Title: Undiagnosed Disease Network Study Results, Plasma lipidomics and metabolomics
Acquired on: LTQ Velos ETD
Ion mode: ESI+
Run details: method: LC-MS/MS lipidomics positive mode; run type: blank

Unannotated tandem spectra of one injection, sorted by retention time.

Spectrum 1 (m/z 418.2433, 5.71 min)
{"mass": [95.1004, 97.0390, 99.0793, 101.0936, 113.0479, 115.1460, 121.1598, 125.1578, 137.1381, 139.0705, 155.1690, 157.1398, 165.1445, 167.1983, 169.2097, 171.1833, 213.1112, 330.3112, 341.2037, 343.1185, 355.1921, 358.2532, 367.3148, 373.2101, 383.2094, 399.3348, 400.3497, 401.2211], "height": [4, 7, 12, 3, 6, 5, 4, 3, 3, 4, 3, 11, 3, 3, 6, 4, 4, 3, 12, 5, 9, 10, 7, 7, 27, 7, 28, 100]}

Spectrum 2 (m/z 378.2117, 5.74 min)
{"mass": [85.0514, 97.1270, 99.0139, 101.0725, 109.1431, 111.0760, 113.0933, 115.0462, 123.1557, 125.1321, 131.1110, 136.9876, 141.1247, 142.0956, 151.1967, 155.1556, 157.1511, 169.1154, 171.0863, 248.1488, 273.2227, 289.2242, 290.2081, 318.1844, 343.3101, 359.3055, 360.2311, 361.2058], "height": [8, 57, 62, 20, 26, 22, 43, 52, 27, 12, 9, 16, 23, 12, 8, 16, 47, 8, 9, 21, 10, 9, 11, 15, 23, 32, 100, 83]}

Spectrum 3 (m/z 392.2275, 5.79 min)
{"mass": [97.0584, 99.0412, 101.1227, 113.0749, 115.1302, 123.0691, 141.0693, 149.1024, 150.0670, 157.0563, 167.0579, 171.1265, 227.0945, 262.2372, 279.2027, 280.2058, 304.3033, 329.2717, 332.1955, 333.2863, 341.2738, 346.3239, 350.8803, 356.3427, 357.2020, 373.3499, 374.3172, 375.2078], "height": [25, 29, 13, 34, 21, 23, 7, 28, 16, 41, 16, 10, 9, 13, 7, 23, 9, 14, 19, 9, 12, 11, 9, 16, 43, 38, 100, 97]}

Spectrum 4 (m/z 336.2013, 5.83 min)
{"mass": [99.0970, 111.1231, 115.0623, 121.0941, 123.0880, 131.0548, 138.1161, 139.1581, 157.1073, 166.1606, 189.1775, 204.2086, 206.1472, 208.1862, 218.2419, 236.2601, 248.0854, 258.2740, 276.2012, 278.2399, 285.1140, 290.3307, 294.2479, 300.3163, 301.2957, 308.2579, 318.2728, 319.2343], "height": [8, 6, 10, 4, 7, 4, 5, 3, 8, 4, 4, 4, 4, 5, 7, 5, 7, 3, 12, 12, 5, 8, 4, 16, 11, 4, 100, 36]}

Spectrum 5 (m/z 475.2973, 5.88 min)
{"mass": [99.0675, 111.1384, 113.1136, 123.0537, 137.1260, 141.1203, 153.1388, 155.0350, 157.0624, 169.1625, 181.1124, 215.0879, 329.2785, 346.2369, 364.2453, 399.0992, 401.2731, 413.2352, 415.1832, 416.2894, 419.3235, 420.2457, 425.3242, 429.2520, 441.2930, 457.3962, 458.4721, 459.2510], "height": [3, 4, 8, 9, 4, 3, 3, 3, 7, 4, 3, 3, 3, 11, 4, 8, 4, 5, 3, 5, 8, 29, 4, 3, 19, 14, 23, 100]}

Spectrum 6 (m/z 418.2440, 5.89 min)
{"mass": [123.0574, 148.9601, 162.9850, 191.1765, 195.1568, 233.1942, 261.0800, 275.1785, 291.2664, 293.3318, 299.2170, 319.1912, 331.3349, 342.2387, 345.4290, 357.3351, 359.2569, 361.1897, 363.2122, 373.2441, 375.2106, 377.2064, 383.2865, 384.2506, 391.2054, 400.3190, 401.3319, 402.3060], "height": [7, 5, 4, 4, 4, 4, 5, 11, 6, 8, 5, 6, 10, 6, 4, 7, 17, 12, 40, 12, 7, 6, 14, 11, 4, 5, 100, 39]}

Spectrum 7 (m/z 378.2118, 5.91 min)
{"mass": [97.1121, 99.1180, 109.1143, 111.0573, 113.1038, 115.0811, 123.1230, 125.0662, 131.1507, 137.1570, 139.1608, 141.1187, 142.1722, 155.1145, 156.9954, 159.1904, 220.0934, 231.1786, 235.2838, 248.2627, 301.1438, 317.2565, 318.1600, 342.2872, 343.2636, 359.4186, 360.3256, 361.1793], "height": [41, 72, 11, 26, 33, 61, 34, 9, 11, 19, 16, 24, 10, 15, 34, 10, 12, 14, 9, 42, 10, 8, 18, 14, 18, 30, 100, 93]}

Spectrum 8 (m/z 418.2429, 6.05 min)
{"mass": [99.0654, 113.1211, 123.1349, 127.1692, 227.2054, 237.2982, 263.3065, 273.3129, 275.1766, 289.2641, 291.2187, 293.3371, 331.3402, 342.3176, 343.2395, 344.2897, 345.2898, 347.3612, 359.1966, 361.2281, 363.2791, 373.2986, 375.3049, 383.3533, 384.3367, 400.4409, 401.3703, 402.2941], "height": [6, 4, 7, 11, 4, 5, 7, 4, 15, 6, 4, 7, 11, 6, 6, 4, 10, 4, 22, 13, 55, 13, 5, 19, 9, 13, 100, 33]}

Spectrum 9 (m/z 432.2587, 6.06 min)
{"mass": [97.0437, 99.0934, 111.1313, 113.1275, 123.1165, 125.1198, 127.0503, 137.0265, 139.1236, 141.1407, 153.0874, 157.0820, 167.1474, 169.1053, 170.9864, 188.2002, 213.1049, 227.0781, 302.1309, 321.0902, 355.2043, 365.2729, 369.2990, 381.2331, 387.2824, 397.1538, 413.2971, 415.2213], "height": [3, 6, 5, 5, 5, 3, 4, 2, 3, 3, 3, 4, 2, 3, 5, 2, 2, 2, 6, 2, 6, 3, 3, 5, 3, 15, 4, 100]}

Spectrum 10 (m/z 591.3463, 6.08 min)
{"mass": [289.2402, 331.3112, 333.2614, 347.3623, 363.3349, 401.3461, 403.3421, 417.3086, 419.2891, 447.4303, 461.3985, 477.3585, 491.2913, 493.2675, 503.4082, 515.4803, 517.4776, 529.6199, 530.6913, 531.3613, 533.4053, 545.2276, 547.4623, 555.5587, 556.4492, 572.5038, 573.4662, 574.4571], "height": [5, 6, 5, 6, 5, 9, 8, 5, 6, 5, 24, 7, 6, 6, 10, 6, 7, 10, 5, 18, 25, 8, 8, 6, 9, 9, 100, 82]}

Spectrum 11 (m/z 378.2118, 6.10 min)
{"mass": [97.0872, 99.0479, 101.1116, 111.1023, 113.0694, 115.1318, 137.1745, 139.1647, 141.1557, 142.1575, 143.1272, 155.1600, 157.1772, 159.1511, 191.1545, 195.1753, 219.2379, 231.2238, 248.2361, 290.2356, 304.3637, 311.3202, 327.1006, 342.3884, 343.2434, 359.2368, 360.2916, 361.2823], "height": [55, 69, 37, 38, 46, 66, 12, 8, 33, 13, 9, 26, 40, 12, 9, 9, 11, 9, 50, 18, 9, 15, 10, 15, 32, 18, 100, 64]}

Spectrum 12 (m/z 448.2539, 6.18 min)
{"mass": [109.0671, 113.1379, 115.1271, 123.1307, 125.0830, 127.0541, 139.0665, 141.1593, 142.1764, 155.1496, 157.1325, 169.1613, 171.0888, 187.0056, 204.1517, 243.2863, 290.2304, 308.2758, 318.1680, 371.1261, 381.2798, 388.2046, 397.2097, 403.1094, 413.2321, 429.3388, 430.4117, 431.2419], "height": [20, 15, 14, 22, 8, 9, 8, 21, 6, 6, 17, 28, 7, 6, 10, 7, 11, 7, 37, 12, 7, 11, 7, 30, 36, 17, 45, 100]}

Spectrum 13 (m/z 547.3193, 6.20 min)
{"mass": [123.1156, 357.2921, 361.2772, 362.2504, 373.3456, 377.2700, 393.2917, 415.1915, 417.3043, 433.3530, 443.3176, 447.3262, 459.2804, 473.3416, 475.3438, 485.3678, 486.4317, 487.3300, 489.2455, 501.3987, 502.5574, 503.4083, 511.4707, 512.3865, 528.7692, 529.4000, 530.3192, 538.6772], "height": [4, 4, 4, 4, 3, 4, 4, 4, 18, 3, 3, 4, 11, 6, 4, 5, 4, 13, 9, 7, 4, 9, 10, 13, 16, 100, 75, 5]}

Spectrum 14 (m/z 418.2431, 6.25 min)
{"mass": [109.1392, 123.1153, 127.0964, 157.0483, 191.2035, 233.1855, 249.2407, 261.0579, 275.1692, 289.1502, 291.1466, 293.3261, 331.3800, 342.3800, 345.2439, 357.3595, 359.2318, 361.2523, 363.1943, 373.2471, 375.3239, 377.2028, 383.4674, 384.3299, 391.3647, 400.3540, 401.2810, 402.2061], "height": [4, 8, 7, 4, 4, 4, 5, 4, 9, 5, 5, 7, 10, 3, 4, 4, 11, 16, 70, 11, 5, 5, 13, 7, 5, 6, 100, 28]}

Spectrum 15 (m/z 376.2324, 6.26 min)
{"mass": [97.0655, 99.0348, 101.1346, 109.1033, 111.0372, 113.0890, 115.1147, 123.0938, 127.0362, 137.1174, 139.0644, 141.1451, 153.0802, 157.0361, 169.1617, 171.0932, 299.1056, 301.1672, 313.1221, 316.1507, 325.1692, 330.2270, 331.2784, 340.3416, 341.2224, 357.3070, 358.3668, 359.1491], "height": [15, 39, 6, 9, 10, 13, 7, 11, 5, 4, 4, 7, 6, 50, 9, 6, 9, 6, 7, 8, 4, 4, 8, 7, 43, 12, 31, 100]}

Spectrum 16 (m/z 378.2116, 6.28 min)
{"mass": [95.0780, 97.1192, 99.1331, 101.1341, 111.1213, 113.0767, 115.0674, 117.0244, 123.0579, 141.0735, 142.1342, 157.0585, 159.1328, 165.0980, 171.1328, 195.1985, 231.2157, 248.2032, 287.2185, 289.2744, 318.2895, 319.2664, 320.3158, 342.3387, 343.2375, 359.2513, 360.2225, 361.1934], "height": [23, 36, 48, 34, 24, 32, 46, 8, 31, 26, 10, 45, 9, 7, 10, 7, 13, 24, 10, 9, 13, 8, 8, 8, 14, 20, 100, 65]}

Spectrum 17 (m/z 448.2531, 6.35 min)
{"mass": [97.0855, 99.0478, 101.1130, 109.1315, 113.0979, 115.0927, 123.1622, 125.0021, 141.1256, 157.1410, 169.0930, 183.1404, 187.1135, 204.1830, 289.1449, 290.2153, 301.1521, 318.2837, 371.2904, 381.2491, 388.2530, 397.3481, 402.6537, 403.3125, 413.3299, 429.3840, 430.3898, 431.2433], "height": [14, 18, 8, 14, 14, 14, 19, 10, 21, 19, 30, 9, 10, 11, 12, 9, 10, 36, 13, 9, 12, 10, 13, 32, 37, 27, 62, 100]}

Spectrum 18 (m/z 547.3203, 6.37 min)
{"mass": [177.0992, 289.1524, 343.3235, 361.2555, 375.2910, 389.2858, 403.4529, 416.4111, 417.2552, 433.3682, 443.3760, 447.3854, 459.3145, 470.3600, 471.4493, 473.3148, 485.5006, 486.5609, 487.3727, 489.4229, 501.5168, 503.3441, 511.3980, 512.3382, 528.4218, 529.4468, 530.4138, 538.8268], "height": [4, 3, 3, 3, 3, 3, 4, 4, 14, 3, 5, 4, 12, 4, 3, 6, 5, 3, 10, 12, 7, 6, 7, 8, 8, 100, 50, 6]}

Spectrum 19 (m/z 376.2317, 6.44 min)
{"mass": [97.0921, 99.0953, 101.0762, 109.1285, 111.0923, 113.0385, 115.1215, 123.0561, 125.1275, 141.1414, 151.0924, 153.1718, 155.1584, 157.0591, 169.1760, 171.1040, 181.2240, 195.1380, 215.1397, 299.1694, 301.1259, 313.2540, 316.1801, 325.1484, 341.1100, 357.2924, 358.3164, 359.1941], "height": [13, 41, 7, 8, 8, 10, 9, 8, 5, 5, 4, 6, 4, 56, 10, 6, 4, 5, 4, 10, 4, 5, 5, 6, 44, 8, 31, 100]}

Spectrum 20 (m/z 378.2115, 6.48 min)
{"mass": [97.1209, 99.0831, 101.0649, 109.1249, 111.1129, 113.1551, 114.9981, 121.1182, 123.1177, 137.1304, 141.1349, 142.0309, 155.0802, 157.1651, 190.9608, 195.1027, 231.0570, 248.1244, 273.1211, 290.3352, 311.2316, 318.1575, 321.3161, 327.2432, 343.2129, 359.3875, 360.2555, 361.2493], "height": [54, 57, 34, 17, 30, 37, 48, 11, 26, 13, 28, 22, 12, 40, 15, 23, 23, 35, 10, 11, 13, 23, 12, 13, 24, 25, 100, 77]}

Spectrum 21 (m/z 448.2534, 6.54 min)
{"mass": [97.1311, 109.0969, 111.0903, 113.0524, 115.0843, 137.1368, 142.1718, 155.1201, 157.0041, 169.1624, 187.0669, 204.1111, 289.2401, 290.1980, 300.9996, 308.2664, 318.1871, 371.3370, 385.3054, 388.1724, 389.2640, 397.3034, 403.2379, 412.3168, 413.2286, 429.4300, 430.4149, 431.2724], "height": [14, 18, 11, 15, 16, 12, 12, 9, 13, 31, 12, 11, 13, 21, 9, 15, 47, 14, 14, 16, 9, 9, 29, 9, 31, 26, 66, 100]}

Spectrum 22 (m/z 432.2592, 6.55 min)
{"mass": [97.0867, 99.0499, 101.0410, 109.0988, 111.1131, 113.0553, 123.1142, 127.1054, 139.0413, 153.0479, 157.0652, 167.1652, 169.1055, 170.9539, 185.2356, 213.1328, 285.0517, 302.2290, 321.0307, 355.2625, 357.2300, 381.2048, 387.3185, 397.2372, 413.4161, 414.4563, 415.2731], "height": [4, 5, 2, 3, 5, 6, 5, 4, 2, 3, 4, 3, 3, 3, 2, 2, 2, 2, 3, 5, 3, 4, 3, 13, 7, 15, 100]}

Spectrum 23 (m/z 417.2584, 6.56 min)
{"mass": [97.1163, 99.0542, 111.1501, 137.1539, 139.1554, 141.1585, 151.0789, 155.1693, 157.1072, 167.0214, 169.1291, 179.1395, 207.0244, 223.1479, 241.2857, 255.1407, 283.2014, 288.2761, 299.1305, 341.1867, 343.2970, 355.3600, 358.3911, 367.2821, 373.2002, 383.0996, 399.3836, 401.2618], "height": [14, 17, 6, 7, 5, 5, 4, 5, 13, 5, 6, 4, 4, 5, 5, 4, 5, 6, 4, 18, 6, 11, 12, 9, 10, 55, 15, 100]}

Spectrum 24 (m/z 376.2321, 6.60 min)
{"mass": [97.0620, 99.0266, 101.0561, 109.0148, 111.0469, 113.0136, 115.0398, 121.0691, 123.1252, 125.1372, 141.0636, 151.0959, 155.1933, 157.0115, 169.1751, 171.0940, 195.1317, 205.1605, 246.1241, 258.2507, 299.0847, 313.2807, 316.2257, 331.1677, 341.0972, 357.2821, 358.2608, 359.1266], "height": [15, 38, 5, 7, 6, 11, 9, 5, 12, 4, 5, 5, 5, 50, 8, 5, 5, 4, 4, 5, 10, 4, 9, 4, 41, 11, 33, 100]}

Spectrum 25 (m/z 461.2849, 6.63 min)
{"mass": [137.1168, 195.1211, 235.1777, 237.1460, 255.1479, 269.2697, 289.2832, 307.2932, 329.3064, 331.3072, 333.3834, 356.2861, 361.3448, 373.4207, 385.3058, 387.3083, 401.2892, 403.2597, 405.2636, 415.3443, 416.3786, 417.3745, 419.4213, 425.3759, 426.3207, 433.4083, 443.3771, 444.3425], "height": [3, 3, 3, 3, 5, 3, 3, 5, 3, 4, 3, 3, 4, 6, 3, 7, 13, 11, 8, 12, 3, 6, 5, 13, 9, 5, 100, 31]}

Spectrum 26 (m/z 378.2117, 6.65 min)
{"mass": [93.1008, 97.1041, 99.0684, 111.1215, 113.0373, 115.1208, 123.0885, 133.1649, 137.1387, 139.1395, 141.0764, 142.1698, 155.1897, 157.0416, 159.0975, 191.1938, 231.2225, 243.2105, 248.1811, 278.1995, 289.2980, 318.0765, 320.3018, 343.2287, 359.3673, 360.3391, 361.3194, 369.3821], "height": [10, 55, 69, 34, 38, 34, 34, 8, 11, 9, 37, 23, 8, 51, 8, 17, 14, 10, 26, 11, 11, 34, 9, 17, 39, 100, 61, 7]}

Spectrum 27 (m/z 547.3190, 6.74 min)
{"mass": [209.1447, 285.3428, 345.2435, 359.2433, 361.2898, 375.4256, 379.2585, 401.2434, 403.2690, 415.2234, 417.3378, 443.4061, 447.4223, 459.3144, 461.2382, 471.2752, 473.3015, 485.4600, 487.2576, 489.3267, 501.4259, 503.3765, 511.3355, 512.3005, 528.5325, 529.4089, 530.3901, 538.1906], "height": [3, 3, 3, 3, 3, 3, 3, 3, 4, 3, 18, 3, 5, 10, 3, 3, 3, 6, 13, 10, 6, 5, 9, 8, 7, 100, 55, 5]}

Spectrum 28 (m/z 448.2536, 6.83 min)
{"mass": [85.0615, 97.1314, 99.0089, 109.0624, 113.1058, 115.1285, 123.0501, 125.1388, 141.0837, 142.1666, 157.1394, 169.0390, 204.0969, 289.1070, 290.1734, 308.2890, 318.2834, 329.0118, 371.0940, 388.3251, 389.2897, 397.2477, 403.1420, 413.2279, 429.4063, 430.3727, 431.1998, 439.8309], "height": [12, 16, 29, 12, 19, 18, 25, 9, 33, 16, 18, 32, 16, 25, 30, 18, 32, 12, 19, 13, 11, 10, 56, 38, 42, 64, 100, 19]}

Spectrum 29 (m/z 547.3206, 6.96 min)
{"mass": [181.1459, 265.0861, 291.1817, 305.1961, 345.2405, 359.2297, 361.4246, 403.3458, 405.3026, 417.0862, 419.2679, 447.2786, 459.3264, 465.1252, 473.3976, 483.4381, 485.5502, 487.3511, 488.3534, 489.2711, 501.4882, 503.4509, 511.5132, 512.3513, 515.2490, 528.6107, 529.4005, 530.3326], "height": [3, 3, 3, 3, 3, 3, 3, 4, 3, 15, 3, 5, 13, 3, 4, 3, 7, 16, 3, 8, 5, 6, 8, 5, 3, 12, 100, 61]}

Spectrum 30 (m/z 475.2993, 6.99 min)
{"mass": [363.1778, 417.3457, 419.2304, 456.4473, 457.3741, 458.2831], "height": [13, 2, 100, 2, 12, 6]}

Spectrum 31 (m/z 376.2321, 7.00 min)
{"mass": [97.0638, 99.0135, 101.1276, 109.1407, 111.1431, 113.0364, 115.1363, 123.0210, 125.1510, 141.1141, 157.0383, 169.1316, 171.2078, 183.1861, 215.1541, 246.1943, 255.2733, 271.2762, 299.2006, 301.2381, 313.2021, 316.1824, 331.2603, 340.4202, 341.2534, 357.2993, 358.4248, 359.1902], "height": [14, 43, 6, 9, 10, 12, 7, 8, 6, 5, 53, 9, 5, 4, 4, 5, 4, 4, 7, 5, 5, 6, 6, 5, 43, 14, 37, 100]}

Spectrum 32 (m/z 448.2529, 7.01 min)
{"mass": [97.1103, 111.1487, 113.1464, 115.0645, 123.1655, 141.1085, 142.1756, 157.1459, 169.1975, 243.2355, 289.2151, 290.2390, 301.0884, 307.3167, 308.3172, 318.1631, 348.7768, 371.3158, 385.2556, 389.2877, 390.3626, 403.1888, 412.7120, 413.3640, 429.3673, 430.3821, 431.2316, 432.2041], "height": [15, 9, 15, 16, 17, 35, 20, 16, 27, 9, 21, 36, 9, 10, 12, 38, 10, 14, 12, 9, 11, 43, 14, 28, 27, 54, 100, 8]}

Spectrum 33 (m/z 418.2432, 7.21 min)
{"mass": [99.0594, 123.1100, 127.1570, 149.1299, 191.1732, 195.1467, 237.2292, 261.2631, 275.1350, 293.2677, 319.2395, 331.3117, 345.2465, 357.2751, 359.2193, 361.2336, 363.1648, 373.2103, 374.2278, 375.1508, 377.3614, 383.1429, 384.2560, 391.3394, 400.3559, 401.3073, 402.2217, 410.8510], "height": [4, 9, 11, 6, 6, 4, 4, 4, 18, 7, 8, 16, 6, 4, 20, 10, 64, 12, 4, 4, 5, 15, 7, 4, 8, 100, 27, 4]}

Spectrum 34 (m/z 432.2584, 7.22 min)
{"mass": [85.1133, 99.0757, 123.0844, 141.1147, 233.0287, 249.2922, 275.1138, 289.2004, 302.2309, 303.2777, 305.1421, 319.2921, 321.0706, 322.9896, 333.1834, 345.2337, 356.3001, 373.2274, 375.2214, 382.2788, 387.3040, 389.3139, 397.3852, 398.2459, 414.3549, 415.2983, 416.3124, 424.8660], "height": [4, 4, 7, 6, 3, 3, 8, 7, 4, 3, 4, 5, 8, 7, 6, 5, 5, 14, 11, 3, 9, 5, 14, 9, 7, 100, 55, 10]}

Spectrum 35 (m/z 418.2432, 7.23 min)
{"mass": [97.1066, 99.1032, 113.1321, 115.0468, 123.1488, 125.1599, 139.1251, 141.1008, 153.1652, 157.1405, 169.1653, 179.1319, 183.0919, 199.2262, 226.8164, 245.2730, 255.2502, 330.2498, 341.2488, 343.2589, 355.3015, 358.2159, 373.3418, 382.3658, 383.2814, 399.3586, 401.2572, 409.8689], "height": [7, 13, 9, 4, 11, 4, 7, 6, 5, 11, 6, 4, 4, 5, 4, 4, 5, 5, 21, 6, 10, 12, 8, 6, 30, 14, 100, 4]}

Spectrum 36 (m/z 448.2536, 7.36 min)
{"mass": [85.0634, 97.1026, 99.0274, 109.0140, 111.1353, 112.9703, 115.0507, 123.0529, 141.1770, 157.1137, 169.1209, 187.0735, 229.0928, 289.0500, 290.1930, 307.2593, 308.1539, 318.1080, 371.2558, 388.1179, 397.2222, 403.2821, 412.6641, 413.2979, 429.4121, 430.3638, 431.1786, 439.7380], "height": [16, 13, 20, 11, 8, 11, 13, 12, 39, 13, 24, 8, 9, 20, 38, 11, 8, 35, 11, 11, 9, 19, 13, 22, 22, 42, 100, 13]}

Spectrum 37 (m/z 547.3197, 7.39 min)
{"mass": [123.0900, 255.2587, 317.2583, 341.1895, 347.3464, 359.1869, 373.2565, 405.2727, 417.2034, 419.2567, 431.0705, 433.2548, 459.3016, 470.3936, 471.3351, 473.3287, 485.5144, 487.2414, 489.2318, 501.3792, 503.1411, 511.4061, 512.3130, 528.4430, 529.4099, 530.3389, 537.7591, 538.6120], "height": [3, 3, 3, 3, 3, 3, 3, 3, 14, 3, 4, 4, 11, 3, 5, 5, 4, 18, 12, 9, 10, 9, 9, 11, 100, 51, 3, 5]}

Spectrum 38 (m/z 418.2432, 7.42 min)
{"mass": [113.1098, 123.0945, 127.1594, 137.1135, 149.0959, 177.1977, 191.1634, 195.1948, 275.1797, 289.2612, 293.2637, 305.1708, 319.3570, 329.2540, 331.3037, 337.0890, 356.3411, 357.3287, 359.2529, 361.3195, 363.2050, 373.3131, 375.2370, 383.3792, 384.1802, 400.3924, 401.3705, 402.3141], "height": [4, 12, 12, 3, 7, 3, 4, 4, 15, 10, 5, 3, 5, 3, 16, 5, 3, 8, 18, 10, 54, 9, 9, 8, 7, 11, 100, 27]}

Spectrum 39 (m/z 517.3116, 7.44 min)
{"mass": [239.1449, 251.2582, 253.2499, 255.1880, 269.2272, 271.1661, 283.3188, 300.3210, 311.1377, 313.2579, 327.2818, 385.1932, 387.3087, 413.4179, 429.3542, 441.2608, 443.3158, 457.2671, 459.2874, 461.2633, 471.4999, 472.5687, 473.4641, 481.5485, 482.3940, 498.4318, 499.3878, 500.3626], "height": [7, 6, 6, 8, 6, 6, 8, 6, 8, 6, 9, 8, 16, 6, 14, 8, 11, 25, 12, 8, 15, 7, 10, 14, 13, 7, 100, 52]}

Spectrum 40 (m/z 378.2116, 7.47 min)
{"mass": [97.0614, 99.0472, 101.0810, 109.1120, 113.0923, 123.0901, 125.0738, 137.1716, 138.9476, 141.1399, 142.1619, 157.1028, 159.1668, 165.1839, 195.1102, 231.1468, 248.0835, 290.1955, 315.2330, 318.0912, 319.1825, 320.3887, 331.2657, 341.9752, 343.0846, 359.3138, 360.3159, 361.2604], "height": [37, 47, 21, 10, 24, 28, 10, 10, 14, 15, 14, 44, 11, 9, 13, 13, 34, 8, 9, 14, 8, 9, 9, 13, 23, 26, 100, 64]}

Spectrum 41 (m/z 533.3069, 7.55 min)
{"mass": [123.0884, 255.1688, 285.1169, 343.3185, 345.1713, 363.3162, 387.3479, 403.2362, 419.3488, 433.2821, 445.2906, 448.9574, 456.0189, 457.3252, 459.3177, 471.5761, 473.2367, 475.3474, 477.2901, 487.3564, 489.4538, 497.4619, 498.2729, 514.4651, 515.4176, 516.2917, 522.0928, 524.8315], "height": [6, 8, 5, 7, 5, 5, 5, 18, 9, 10, 20, 5, 9, 10, 7, 7, 33, 21, 5, 13, 13, 19, 20, 22, 100, 41, 6, 36]}

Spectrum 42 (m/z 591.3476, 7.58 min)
{"mass": [289.2627, 363.3102, 387.4087, 391.2122, 401.2215, 405.3106, 445.4278, 459.3890, 461.3369, 477.3452, 487.4808, 491.3258, 493.1432, 502.7675, 503.4177, 515.4318, 517.1981, 529.3976, 530.4295, 531.4205, 533.3382, 545.5297, 547.5063, 555.4371, 556.4348, 572.6099, 573.4802, 574.4475], "height": [4, 6, 4, 6, 6, 4, 4, 6, 22, 4, 5, 8, 4, 4, 14, 6, 9, 6, 4, 26, 24, 6, 5, 9, 5, 12, 100, 54]}

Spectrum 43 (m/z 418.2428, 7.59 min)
{"mass": [99.0984, 123.1470, 127.1667, 137.1061, 149.0382, 179.2037, 193.2473, 261.1855, 275.0327, 289.2034, 291.1696, 293.1641, 331.3053, 342.3116, 345.2648, 357.3594, 359.1309, 361.2462, 363.1584, 373.3036, 375.1909, 377.2474, 383.4563, 384.2985, 391.4207, 401.3022, 402.2054, 410.9288], "height": [9, 8, 13, 4, 4, 7, 6, 4, 19, 5, 4, 15, 17, 5, 9, 4, 20, 20, 38, 11, 12, 5, 17, 4, 7, 100, 30, 8]}

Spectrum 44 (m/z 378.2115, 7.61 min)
{"mass": [97.1352, 99.1112, 109.1297, 111.1446, 113.0624, 115.0874, 123.0431, 125.1557, 131.1705, 137.0760, 141.1224, 151.1440, 157.1154, 165.0155, 171.1557, 195.2205, 196.1703, 213.2317, 248.1350, 277.3049, 290.2043, 318.1578, 320.2565, 334.1597, 343.2383, 359.2084, 360.2385, 361.2791], "height": [32, 64, 11, 23, 34, 43, 28, 13, 10, 11, 32, 9, 42, 11, 14, 19, 8, 8, 58, 11, 8, 18, 10, 9, 13, 14, 100, 89]}

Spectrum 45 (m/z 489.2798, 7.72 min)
{"mass": [123.1551, 211.2454, 255.1454, 285.1689, 317.0912, 357.3279, 359.3159, 373.3355, 375.3946, 377.2125, 389.1494, 401.3578, 411.3347, 412.3327, 415.1442, 417.3836, 425.4671, 429.2984, 431.3965, 433.2979, 443.3800, 445.3514, 452.8727, 454.3984, 470.4572, 471.3923, 472.3322, 480.8806], "height": [5, 4, 5, 5, 8, 5, 12, 6, 6, 7, 6, 19, 5, 6, 8, 7, 5, 16, 14, 8, 14, 7, 6, 7, 15, 100, 42, 48]}

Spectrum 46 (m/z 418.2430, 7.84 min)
{"mass": [123.1409, 127.1655, 163.0756, 167.0974, 191.1538, 195.1980, 235.1654, 263.2629, 269.3220, 275.0950, 293.1163, 305.2974, 331.3358, 342.2587, 345.2727, 357.2319, 359.0490, 361.1778, 363.2092, 373.2995, 375.2066, 377.2293, 383.3843, 384.3161, 391.3125, 400.2819, 401.3198, 402.2266], "height": [9, 7, 4, 4, 4, 4, 4, 4, 4, 13, 7, 4, 13, 4, 5, 4, 17, 9, 24, 7, 12, 4, 8, 8, 4, 7, 100, 24]}

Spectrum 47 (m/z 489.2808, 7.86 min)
{"mass": [123.1086, 197.0509, 221.0903, 255.1998, 269.1539, 279.1989, 285.1266, 317.2286, 357.2122, 359.0837, 375.2335, 377.3320, 389.2259, 401.2073, 413.3060, 415.0660, 427.4807, 429.2179, 431.3655, 443.3639, 445.3516, 453.5090, 454.3141, 470.2687, 471.2962, 472.2194, 473.0145, 480.8311], "height": [5, 4, 4, 6, 5, 5, 5, 5, 4, 12, 5, 5, 5, 15, 6, 5, 6, 18, 12, 12, 10, 12, 13, 12, 100, 39, 5, 57]}

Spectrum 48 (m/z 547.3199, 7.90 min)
{"mass": [343.2242, 357.1909, 359.3094, 371.3451, 375.3571, 389.4227, 417.2342, 431.2491, 433.2824, 441.3481, 443.4970, 447.3086, 459.4621, 471.3525, 473.3460, 485.5107, 487.2758, 488.4522, 489.4300, 493.3980, 501.4527, 503.3471, 511.4514, 512.3991, 515.3766, 528.5267, 529.3968, 530.3924], "height": [4, 5, 6, 4, 5, 4, 18, 4, 4, 3, 6, 6, 13, 4, 7, 4, 17, 4, 13, 3, 7, 7, 10, 11, 4, 12, 100, 53]}

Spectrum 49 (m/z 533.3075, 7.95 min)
{"mass": [255.2115, 291.1640, 305.3294, 329.3142, 343.2519, 391.4494, 401.2364, 403.2646, 415.2929, 419.1364, 429.3286, 433.3433, 445.3028, 456.2868, 459.3246, 471.4736, 472.6887, 473.3249, 474.3923, 475.3048, 487.4254, 489.2054, 497.4517, 498.3393, 514.5467, 515.4564, 516.4147, 524.8815], "height": [8, 5, 5, 6, 6, 5, 5, 19, 6, 10, 5, 7, 12, 5, 10, 8, 5, 27, 5, 19, 11, 7, 15, 11, 11, 100, 29, 34]}

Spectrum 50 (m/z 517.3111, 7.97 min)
{"mass": [123.1424, 137.0030, 181.0892, 229.0222, 239.1947, 253.1588, 255.0966, 271.1850, 300.2930, 311.2204, 325.1700, 327.2022, 329.2456, 343.1187, 355.1434, 385.2410, 387.2274, 429.3509, 441.2810, 443.3570, 453.2118, 457.2793, 459.3883, 471.3762, 481.3911, 482.2315, 499.2725, 500.3531], "height": [8, 7, 6, 6, 7, 8, 12, 8, 9, 6, 6, 8, 7, 8, 7, 12, 23, 18, 16, 10, 6, 15, 21, 13, 13, 11, 100, 53]}

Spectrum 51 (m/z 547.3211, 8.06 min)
{"mass": [177.1256, 245.1365, 305.2331, 341.2411, 345.1466, 359.3060, 362.2624, 387.1176, 415.3255, 417.3223, 433.3800, 443.4028, 447.4231, 459.3380, 471.4108, 473.3376, 485.4508, 487.3502, 488.4713, 489.3368, 501.3863, 503.2814, 511.4573, 512.3005, 528.4855, 529.4254, 530.3868, 536.4733], "height": [4, 4, 4, 6, 5, 5, 4, 4, 5, 26, 6, 4, 8, 15, 6, 6, 5, 15, 5, 17, 6, 10, 13, 10, 17, 100, 51, 7]}
